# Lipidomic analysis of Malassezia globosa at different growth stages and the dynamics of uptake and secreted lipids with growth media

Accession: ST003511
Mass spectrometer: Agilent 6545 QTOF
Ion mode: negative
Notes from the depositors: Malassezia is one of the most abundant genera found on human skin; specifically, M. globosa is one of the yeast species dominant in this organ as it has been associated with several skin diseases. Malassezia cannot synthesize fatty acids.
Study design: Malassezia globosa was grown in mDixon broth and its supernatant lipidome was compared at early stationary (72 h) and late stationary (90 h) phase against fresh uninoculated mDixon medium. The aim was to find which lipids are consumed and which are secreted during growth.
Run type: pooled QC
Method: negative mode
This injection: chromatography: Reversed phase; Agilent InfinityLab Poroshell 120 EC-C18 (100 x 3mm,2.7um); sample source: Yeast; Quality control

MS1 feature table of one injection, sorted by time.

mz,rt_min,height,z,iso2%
373.045,7.83,1.1e3,-,-
1065.903,7.83,1.0e3,1,-
159.028,7.83,1.6e3,-,-
559.325,7.83,1.6e3,-,-
265.149,7.83,1.4e3,-,-
768.610,7.83,1.0e3,-,-
314.080,7.83,1.0e3,-,-
860.589,7.84,1.3e3,-,-
809.613,7.84,1.2e3,-,-
748.621,7.84,1.1e3,-,-
790.623,7.85,1.1e3,-,-
132.923,7.85,1.6e3,-,-
489.308,7.85,1.1e3,-,-
514.323,7.86,2.5e3,-,-
160.008,7.88,1.1e3,-,-
136.862,7.89,1.4e3,-,-
104.997,7.89,1.4e3,-,-
247.026,7.90,1.2e3,-,-
206.015,7.90,1.1e3,-,-
107.025,7.91,1.3e3,-,-
157.016,7.93,3.2e3,-,-
232.013,7.93,1.9e3,-,-
246.027,7.93,1.4e3,-,-
186.007,7.93,2.2e3,-,-
605.408,7.95,1.6e3,1,-
132.013,7.96,2.0e3,-,-
255.234,7.96,1.6e3,-,-
190.019,7.97,1.4e3,-,-
585.252,7.97,1.1e3,1,76
148.008,7.98,1.1e3,-,-
234.027,7.98,1.1e3,-,-
174.025,7.99,1.6e3,-,-
269.249,8.00,1.9e3,-,-
149.004,8.00,1.3e3,-,-
147.009,8.03,2.1e3,-,-
130.000,8.03,3.3e3,-,-
146.012,8.03,1.5e3,-,-
200.025,8.03,1.1e3,-,-
765.569,8.04,3.0e3,-,-
766.572,8.06,1.8e3,-,-
175.021,8.07,1.4e3,-,-
104.021,8.10,1.0e3,-,-
247.025,8.11,1.7e3,-,-
737.165,8.12,2.2e3,-,-
639.165,8.12,1.3e3,1,38
736.167,8.13,1.2e3,-,-
738.164,8.13,1.5e3,1,47
708.155,8.14,1.8e3,-,-
218.031,8.15,1.4e3,-,-
231.012,8.15,1.1e3,-,-
168.836,8.15,1.6e3,-,-
187.004,8.16,1.9e3,-,-
219.028,8.16,1.5e3,-,-
191.016,8.16,1.3e3,-,-
982.990,8.20,2.7e3,-,-
955.971,8.20,1.6e3,-,-
173.010,8.22,1.1e3,-,-
112.007,8.24,1.4e3,-,-
233.009,8.25,2.1e3,-,-
770.520,8.28,1.7e3,1,-
247.025,8.28,1.5e3,-,-
218.031,8.31,1.6e3,-,-
177.017,8.31,1.1e3,-,-
148.008,8.32,1.1e3,-,-
104.997,8.33,1.3e3,-,-
168.836,8.33,1.6e3,-,-
230.014,8.35,1.2e3,-,-
465.343,8.36,1.0e3,-,-
246.027,8.37,1.6e3,-,-
113.003,8.37,1.6e3,-,-
129.021,8.39,2.5e3,-,-
249.022,8.39,2.2e3,-,-
174.007,8.41,2.6e3,-,-
105.017,8.41,1.4e3,-,-
174.828,8.41,1.0e3,-,-
248.025,8.42,1.8e3,-,-
146.012,8.43,1.4e3,-,-
156.014,8.43,1.4e3,-,-
206.014,8.43,1.2e3,-,-
221.024,8.43,1.1e3,-,-
182.988,8.46,1.5e3,-,-
103.002,8.46,1.5e3,-,-
531.317,8.46,1.4e3,-,-
796.537,8.47,1.3e3,1,-
247.062,8.52,1.1e3,-,-
221.025,8.53,1.1e3,-,-
201.023,8.54,2.2e3,-,-
190.019,8.56,1.3e3,-,-
175.021,8.56,1.5e3,-,-
841.177,8.57,1.9e3,-,-
824.184,8.57,1.8e3,-,-
313.080,8.58,2.8e3,1,-
223.028,8.58,1.5e3,-,-
825.181,8.58,2.9e3,-,-
796.172,8.58,2.9e3,-,-
826.181,8.58,2.5e3,1,35
842.176,8.58,1.5e3,1,-
149.009,8.58,1.5e3,-,-
709.169,8.58,1.3e3,1,59
869.187,8.58,1.2e3,-,-
239.060,8.59,2.3e3,-,-
756.177,8.59,1.2e3,1,-
801.172,8.59,1.1e3,-,-
839.180,8.59,1.1e3,-,-
840.178,8.59,1.2e3,-,-
755.178,8.60,1.3e3,-,-
186.007,8.62,2.2e3,-,-
173.027,8.62,1.1e3,-,-
234.026,8.64,1.5e3,-,-
220.027,8.64,1.1e3,-,-
113.003,8.64,1.7e3,-,-
471.279,8.65,1.5e3,-,-
191.016,8.66,1.9e3,-,-
470.281,8.66,1.1e3,-,-
658.507,8.67,2.2e3,1,-
415.270,8.67,1.3e3,-,-
486.293,8.67,1.9e3,-,-
223.029,8.67,1.8e3,-,-
149.009,8.67,1.3e3,-,-
239.060,8.68,3.1e3,1,31
442.286,8.68,2.2e3,-,-
293.179,8.68,2.1e3,-,-
489.279,8.68,1.0e3,-,-
459.329,8.68,3.1e3,1,27
339.201,8.68,1.9e3,-,-
465.343,8.68,1.6e3,1,-
109.041,8.68,1.1e3,-,-
416.327,8.68,1.0e3,-,-
505.333,8.68,1.0e3,-,-
745.612,8.69,2.8e3,-,-
417.323,8.69,2.8e3,-,-
133.011,8.69,2.1e3,-,-
756.176,8.69,1.1e3,1,-
485.295,8.69,1.0e3,-,-
444.285,8.69,1.1e3,-,-
104.022,8.70,1.2e3,-,-
459.277,8.70,1.4e3,-,-
174.007,8.74,3.0e3,-,-
170.833,8.74,2.1e3,-,-
104.998,8.74,1.3e3,-,-
249.021,8.75,1.8e3,-,-
175.003,8.77,3.3e3,-,-
982.990,8.77,2.2e3,1,-
248.025,8.77,1.6e3,-,-
246.026,8.77,1.5e3,-,-
168.836,8.77,1.5e3,-,-
175.021,8.77,1.1e3,-,-
207.010,8.78,1.1e3,-,-
220.028,8.79,1.2e3,-,-
104.021,8.79,1.0e3,-,-
531.318,8.80,1.1e3,1,-
734.539,8.80,1.7e3,1,-
128.998,8.80,1.1e3,-,-
233.009,8.82,2.3e3,-,-
147.009,8.82,2.1e3,-,-
174.024,8.82,1.3e3,-,-
710.539,8.83,2.7e3,1,20
107.025,8.83,1.1e3,-,-
645.512,8.84,2.3e3,1,-
459.327,8.85,1.1e3,-,-
149.009,8.85,1.2e3,-,-
154.984,8.86,1.1e3,-,-
132.923,8.87,1.8e3,-,-
255.234,8.87,1.8e3,-,-
265.148,8.87,1.6e3,-,-
326.188,8.87,1.2e3,-,-
239.060,8.87,2.5e3,-,-
139.008,8.87,2.2e3,-,-
223.029,8.87,2.2e3,-,-
337.207,8.87,2.0e3,-,-
218.929,8.87,1.6e3,-,-
421.228,8.87,1.4e3,-,-
451.294,8.87,1.3e3,-,-
335.013,8.87,1.1e3,-,-
309.175,8.87,1.1e3,-,-
716.549,8.87,1.0e3,1,-
465.343,8.88,2.1e3,-,-
143.902,8.88,1.7e3,-,-
310.285,8.88,1.2e3,-,-
293.179,8.88,2.7e3,-,-
493.374,8.88,1.5e3,1,-
169.834,8.88,1.2e3,-,-
313.079,8.89,2.6e3,1,-
297.154,8.89,1.1e3,-,-
417.323,8.92,2.3e3,-,-
105.017,8.93,2.2e3,-,-
461.310,8.93,1.1e3,-,-
247.062,8.94,1.3e3,-,-
489.316,8.94,1.0e3,-,-
516.324,8.95,1.3e3,-,-
115.920,8.96,2.0e3,-,-
170.833,8.97,2.3e3,-,-
129.021,8.97,2.0e3,-,-
175.022,8.97,1.5e3,-,-
429.288,8.97,1.1e3,-,-
107.025,8.98,1.3e3,-,-
103.001,8.99,1.6e3,-,-
671.528,8.99,1.6e3,1,-
248.026,9.01,1.7e3,-,-
218.032,9.01,1.7e3,-,-
